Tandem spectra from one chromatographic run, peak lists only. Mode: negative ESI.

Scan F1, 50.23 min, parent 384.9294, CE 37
70.5967 7
70.6009 24
79.8538 3
80.8225 3
103.6564 3
126.9054 100
181.4374 3
257.0825 3
279.4899 4

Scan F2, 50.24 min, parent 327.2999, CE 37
55.4240 3
64.9534 3
66.5903 3
91.2170 3
100.7474 4
126.9054 100
240.3521 3
260.4400 4

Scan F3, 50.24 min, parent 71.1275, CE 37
60.9879 88
61.4380 89
65.3585 100

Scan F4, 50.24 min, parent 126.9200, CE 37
126.9054 100

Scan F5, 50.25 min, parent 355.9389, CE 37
126.9052 100

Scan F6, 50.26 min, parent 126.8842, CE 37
126.9054 100
127.0488 1

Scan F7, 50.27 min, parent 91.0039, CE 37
60.9446 97
73.6545 100

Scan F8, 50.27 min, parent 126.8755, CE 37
126.9054 100

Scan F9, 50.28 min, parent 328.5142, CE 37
126.9054 100

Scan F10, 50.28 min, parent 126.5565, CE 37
126.9053 100

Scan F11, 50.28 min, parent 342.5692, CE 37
126.9054 100

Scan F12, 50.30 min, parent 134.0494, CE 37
72.2843 10
77.2832 5
92.0256 4
107.0368 40
134.0478 100

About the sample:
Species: Mus musculus
Instrument: Thermo Q Exactive Plus Orbitrap
Study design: Primary hepatocytes from GLS2 knockout and wild-type mice were compared after a glutamine-free period and 60 min of glutamine resupply. The aim was to find metabolite features altered by GLS2 loss and to test a retention time prediction model for identifying them.
Treatment: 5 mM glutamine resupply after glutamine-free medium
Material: primary hepatocytes
Time: 60 min after glutamine
Genotype: wild type
Sample: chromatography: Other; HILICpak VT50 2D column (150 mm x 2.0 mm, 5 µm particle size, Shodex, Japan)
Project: GLS2KO vs WT mouse hepatocytes
